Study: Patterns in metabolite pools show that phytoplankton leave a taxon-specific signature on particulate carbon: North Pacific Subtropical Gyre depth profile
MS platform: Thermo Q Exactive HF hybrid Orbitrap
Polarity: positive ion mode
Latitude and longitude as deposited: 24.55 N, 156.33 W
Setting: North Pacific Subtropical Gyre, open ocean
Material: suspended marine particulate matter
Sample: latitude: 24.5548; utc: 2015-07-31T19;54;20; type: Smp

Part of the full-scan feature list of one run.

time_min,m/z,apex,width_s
0.19,112.076,1.9e5,29
0.19,129.055,1.3e5,8
0.19,214.064,1.0e5,7
0.19,145.122,9.0e4,19
0.19,142.159,6.2e4,15
0.19,179.107,5.6e4,26
0.19,177.127,4.5e4,26
0.19,151.087,4.2e4,3
0.19,163.039,4.0e4,3
0.19,96.053,4.0e5,30
0.19,157.122,2.9e5,18
0.19,107.086,2.2e5,17
0.19,104.035,1.5e5,30
0.19,137.060,1.1e5,28
0.20,128.107,4.5e5,31
0.20,113.096,4.4e5,14
0.20,199.169,4.4e5,27
0.20,155.107,1.9e5,28
0.20,103.095,1.2e5,15
0.20,143.070,1.1e5,27
0.20,215.164,1.0e5,17
0.20,161.056,9.3e4,29
0.20,204.139,7.1e4,26
0.20,153.055,6.6e4,26
0.20,162.969,6.3e4,14
0.20,204.098,4.1e4,5
0.20,99.081,6.7e5,13
0.20,185.115,4.5e5,20
0.20,125.096,4.2e5,18
0.20,139.112,3.2e5,17
0.20,171.138,2.5e5,27
0.20,132.085,2.0e5,29
0.20,151.112,1.6e5,18
0.20,174.954,1.5e5,29
0.20,188.103,1.3e5,29
0.20,109.065,1.1e5,17
0.20,173.092,8.7e4,29
0.20,182.093,8.0e4,29
0.20,183.081,6.4e4,12
0.20,238.130,5.7e4,28
0.20,131.107,5.6e4,9
0.20,200.996,4.8e4,28
0.20,220.051,3.9e4,6
0.21,95.086,3.7e5,22
0.21,139.075,1.7e5,29
0.21,171.101,1.0e5,1
0.21,144.138,1.0e5,23
0.21,122.060,9.3e4,25
0.21,160.971,6.1e4,10
0.21,97.102,6.5e4,18
0.21,165.091,6.1e4,27
0.21,123.049,4.5e4,2
0.21,141.107,4.3e4,5
0.22,111.117,2.4e5,27
0.22,144.102,8.2e4,30
0.22,127.039,5.6e5,1
0.22,170.027,5.0e5,9
0.22,107.071,4.6e5,25
0.22,180.160,3.0e5,16
0.22,98.061,2.8e5,30
0.22,141.091,2.7e5,28
0.22,259.148,2.6e5,10
0.22,102.067,2.3e5,26
0.22,273.127,1.9e5,4
0.22,117.103,1.7e5,28
0.22,151.098,1.7e5,15
0.22,114.055,1.6e5,30
0.22,96.045,1.4e5,21
0.22,128.071,1.3e5,30
0.22,159.077,1.3e5,29
0.22,183.988,9.6e4,5
0.22,115.039,9.4e4,7
0.22,248.051,8.1e4,30
0.22,98.097,7.7e4,30
0.22,155.070,7.7e4,30
0.22,169.086,7.6e4,29
0.22,112.040,7.4e4,29
0.22,142.086,6.8e4,30
0.22,169.097,6.8e4,29
0.22,135.044,6.6e4,14
0.22,105.070,5.6e4,27
0.22,150.066,5.3e4,8
0.22,159.102,5.2e4,11
0.22,105.034,4.8e4,13
0.22,140.071,4.6e4,6
0.22,167.070,4.6e4,11
0.23,115.051,5.3e5,31
0.23,186.185,1.6e5,28
0.23,141.055,4.7e4,8
0.23,98.014,4.5e4,5
0.23,98.048,4.3e4,7
0.24,104.071,4.3e5,30
0.24,158.093,3.1e5,29
0.24,153.091,1.7e5,28
0.24,160.108,1.6e5,29
0.24,161.096,1.5e5,28
0.24,142.123,1.2e5,30
0.24,146.093,1.2e5,29
0.24,92.035,1.1e5,30
0.24,148.061,9.7e4,29
0.24,185.140,9.4e4,29
0.24,159.113,9.2e4,29
0.24,143.101,6.4e4,29
0.24,167.143,6.1e4,27
0.24,133.101,5.9e4,13
0.24,117.091,5.8e4,12
0.24,202.082,5.0e4,11
0.24,153.102,4.6e4,9
0.24,159.157,4.6e4,23
0.24,213.149,3.9e4,2
0.24,130.061,1.8e5,29
0.24,249.185,1.3e5,27
0.24,141.127,1.1e5,27
0.24,519.140,9.9e4,27
0.25,153.128,1.6e5,21
0.25,167.107,1.3e5,28
0.25,209.154,8.0e4,28
0.25,135.102,6.5e4,24
0.25,158.129,5.4e4,21
0.25,181.159,4.5e4,25
0.25,156.102,4.5e4,13
0.25,169.159,4.3e4,15
0.25,130.008,4.2e4,3
0.25,158.154,3.7e5,26
0.25,185.154,1.8e5,27
0.25,174.087,1.1e5,29
0.25,339.069,9.2e4,26
0.25,161.092,8.1e4,29
0.25,200.173,6.8e4,27
0.25,177.055,6.7e4,26
0.25,251.164,4.9e4,26
0.25,171.088,4.8e4,29
0.26,130.134,1.5e5,29
0.26,174.124,1.1e5,29
0.26,183.175,5.1e4,26
0.26,436.343,4.8e4,19
0.26,99.092,4.3e5,30
0.26,128.082,2.6e5,29
0.26,208.191,2.3e5,23
0.26,194.118,2.1e5,29
0.26,157.086,1.3e5,29
0.26,118.087,1.2e5,30
0.26,217.180,8.8e4,26
0.26,101.108,8.0e4,29
0.26,215.980,3.9e4,7
0.27,141.114,1.0e5,29
0.27,171.102,1.0e5,3
0.27,293.999,9.3e4,29
0.27,172.170,4.8e4,25
0.27,173.030,4.8e4,25
0.27,186.118,4.7e4,4
0.27,427.379,4.2e4,7
0.27,139.098,3.3e5,29
0.27,213.983,1.5e5,27
0.27,129.128,1.4e5,27
0.27,116.017,1.3e5,27
0.27,195.102,9.0e4,26
0.27,175.535,5.4e4,19
0.27,108.081,5.1e4,16
0.28,115.087,3.8e5,30
0.28,127.050,2.4e5,30
0.28,154.134,1.1e5,29
0.28,199.119,8.5e4,29
0.28,157.061,5.6e4,28
0.28,145.050,4.9e4,1
0.28,187.119,4.7e4,28
0.28,271.227,4.6e4,4
0.28,155.991,8.6e4,29
0.28,183.138,7.3e4,27
0.28,149.060,6.7e4,28
0.28,177.091,4.6e4,15
0.29,152.995,2.2e5,29
0.29,199.133,5.4e4,25
0.29,288.014,4.5e4,4
0.30,196.048,4.2e5,27
0.30,165.114,2.4e5,29
0.30,196.017,1.5e5,25
0.30,104.031,8.3e4,24
0.30,181.122,7.4e4,27
0.30,181.086,4.5e4,21
0.30,180.124,4.1e4,19
0.30,100.087,5.9e5,30
0.30,144.113,3.9e5,30
0.30,167.129,3.3e5,29
0.30,116.082,3.3e5,29
0.30,170.093,3.0e5,30
0.30,130.098,2.5e5,17
0.30,199.181,2.5e5,29
0.30,169.145,1.9e5,29
0.30,227.983,1.0e5,29
0.30,146.129,6.6e4,29
0.30,132.113,6.3e4,29
0.30,149.056,6.2e4,30
0.30,179.064,5.4e4,26
0.30,197.993,3.9e4,8
0.31,172.108,3.0e5,29
0.31,181.108,1.5e5,29
0.31,171.102,8.9e4,3
0.31,167.549,6.8e4,24
0.32,188.564,1.0e5,25
0.32,184.108,8.7e4,29
0.32,160.971,3.9e4,3
0.32,156.077,2.4e5,30
0.32,223.097,6.9e4,25
0.32,144.066,5.5e4,18
0.32,159.102,4.8e4,4
0.32,198.124,3.9e4,7
0.33,111.541,4.3e4,10
0.33,139.982,7.9e4,29
0.33,206.140,5.2e4,29
0.34,185.117,7.2e4,28
0.35,197.154,7.6e4,27
0.35,119.045,6.9e4,29
0.35,227.201,6.0e4,26
0.35,225.991,4.9e4,21
0.35,133.061,3.1e5,30
0.35,216.096,2.3e5,10
0.35,172.153,1.2e5,34
0.35,171.102,1.0e5,3
0.35,214.115,8.4e4,5
0.35,115.039,5.0e4,4
0.35,148.080,4.8e4,26
0.36,110.522,2.8e5,28
0.36,183.102,6.2e4,28
0.36,211.170,5.9e4,26
0.37,137.071,4.9e4,15
0.37,184.072,3.9e4,14
0.37,98.014,4.0e4,3
0.38,175.071,8.3e4,29
0.39,215.980,4.1e4,7
0.39,114.075,4.5e4,8
0.40,118.098,7.3e4,28
0.40,200.103,4.1e4,13
0.41,202.082,4.7e4,14
0.41,187.133,4.4e4,5
0.42,133.097,3.7e5,29
0.42,135.077,2.2e5,29
0.42,157.097,1.5e5,29
0.42,170.129,7.1e4,29
0.42,92.071,5.6e4,28
0.42,120.085,5.0e4,28
0.42,151.071,4.3e4,4
0.42,201.135,3.9e4,3
0.42,134.045,2.4e5,29
0.42,132.077,8.9e4,29
0.43,204.098,4.5e4,10
0.43,163.071,1.8e5,29
0.43,149.133,4.0e4,17
0.44,157.109,6.7e4,29
0.44,189.135,6.6e4,28
0.44,173.081,4.8e4,14
0.44,213.185,7.6e4,26
0.45,216.096,2.2e5,9
0.45,113.024,1.7e5,2
0.45,183.989,1.2e5,20
0.45,151.097,1.1e5,20
0.45,115.095,9.6e4,25
0.45,217.107,8.9e4,26
0.45,245.096,8.1e4,2
0.45,232.120,6.2e4,2
0.45,213.149,5.8e4,15
0.45,159.102,5.7e4,7
0.45,173.117,5.5e4,14
0.45,158.081,4.4e4,7
0.45,135.067,4.0e4,6
0.45,201.124,3.9e4,4
0.46,97.065,1.8e5,10
0.46,91.051,1.6e5,29
0.47,130.086,2.6e5,29
0.47,195.088,2.4e5,24
0.47,195.123,2.2e5,21
0.47,200.038,2.0e5,1
0.47,110.060,1.9e5,4
0.47,141.047,1.6e5,2
0.47,126.055,1.5e5,1
0.47,224.012,1.0e5,21
0.47,115.039,8.0e4,3
0.47,185.023,7.4e4,28
0.47,141.055,7.2e4,15
0.47,271.227,6.7e4,14
0.47,153.066,6.6e4,29
0.47,145.050,6.0e4,4
0.47,91.059,5.9e4,28
0.47,140.071,5.8e4,12
0.47,200.147,5.5e4,4
0.47,138.055,5.3e4,19
0.47,118.123,5.0e4,16
0.47,102.971,4.6e4,6
0.47,269.211,4.5e4,5
0.47,231.088,4.2e4,3
0.47,186.981,3.9e4,4
0.47,139.050,3.9e4,4
0.47,195.138,5.7e4,26
0.49,138.480,4.3e4,1
0.49,143.040,4.1e5,2
0.49,158.003,2.6e5,2
0.49,120.024,1.8e5,2
0.49,167.999,1.3e5,3
0.49,130.008,1.2e5,2
0.49,199.030,8.7e4,2
0.49,176.014,7.2e4,2
0.49,166.991,6.0e4,3
0.50,148.019,1.2e5,2
0.50,171.035,7.6e4,2
0.50,104.090,5.9e4,29
0.50,427.379,4.4e4,13
0.51,176.103,7.8e4,29
0.51,177.087,7.4e4,29
0.51,208.575,5.8e4,18
0.52,515.414,4.5e4,3
0.52,299.258,4.5e4,9
0.52,98.014,4.1e4,3
0.52,130.069,6.6e4,29
0.53,132.066,2.0e5,29
0.53,105.066,6.1e4,28
0.53,239.149,4.6e4,6
0.53,99.532,8.9e4,28
0.53,175.535,4.4e4,3
0.54,214.116,8.0e4,8
0.54,208.040,1.9e5,22
0.54,111.541,5.5e4,5
0.55,122.547,6.5e5,21
0.55,188.062,5.8e5,26
0.55,90.526,3.7e5,29
0.55,145.035,1.1e5,29
0.55,278.027,1.1e5,27
0.55,180.045,7.9e4,20
0.55,123.049,7.0e4,20
0.55,102.971,5.2e4,3
0.55,102.533,5.0e4,17
0.55,158.129,3.9e4,6
0.56,99.014,5.0e4,2
0.56,105.034,4.1e4,12
0.58,150.028,5.6e5,2
0.58,182.033,4.0e5,1
0.58,256.486,5.2e5,1
0.59,213.001,6.0e5,1
0.59,291.986,5.8e5,2
0.59,170.041,5.6e5,3
0.59,316.454,5.4e5,1
0.59,174.025,2.4e5,1
0.59,191.489,6.7e5,2
0.59,339.946,6.3e5,1
0.59,261.461,5.8e5,1
0.59,247.956,4.4e5,2
0.60,115.558,6.4e5,3
0.60,316.943,6.2e5,2
0.60,160.516,5.5e5,3
0.60,292.484,5.1e5,2
0.60,104.908,4.2e5,2
0.60,414.572,3.9e5,2
0.60,217.520,3.9e5,3
0.60,322.934,3.5e5,3
0.60,413.573,6.7e5,2
0.60,176.554,6.7e5,2
0.60,239.034,6.5e5,2
0.60,240.042,6.3e5,2
0.60,300.441,6.3e5,2
0.60,114.498,6.3e5,2
0.60,367.924,6.2e5,2
0.60,364.118,6.1e5,3
0.60,472.866,6.1e5,2
0.60,263.050,6.0e5,3
0.60,185.498,5.9e5,2
0.60,292.637,5.8e5,2
0.60,327.278,5.8e5,2
0.60,287.966,5.7e5,2
0.60,469.888,5.6e5,2
0.60,169.564,5.5e5,2
0.60,242.977,5.3e5,2
0.60,102.971,5.3e5,2
0.60,284.004,5.2e5,2
0.60,91.028,5.0e5,2
0.60,480.897,5.0e5,2
0.60,316.277,4.9e5,1
0.60,123.541,4.9e5,2
0.60,115.060,4.3e5,2
0.60,364.438,4.1e5,3
0.61,502.872,6.7e5,2
0.61,198.005,6.5e5,2
0.61,298.950,6.3e5,2
0.61,231.975,6.1e5,2
0.61,140.534,5.9e5,2
0.61,99.532,5.7e5,2
0.61,211.479,5.6e5,2
0.61,413.898,5.3e5,2
0.61,452.876,5.3e5,2
0.61,265.967,5.2e5,3
0.61,92.523,5.1e5,2
0.61,143.011,5.1e5,2
0.61,499.352,5.0e5,1
0.61,364.910,5.0e5,2
0.61,217.470,4.9e5,2
0.61,291.943,4.8e5,1
0.61,246.970,4.8e5,2
0.61,273.950,4.7e5,2
0.61,106.038,4.6e5,2
0.61,263.996,4.5e5,1
0.61,166.549,4.3e5,2
0.61,528.354,4.3e5,2
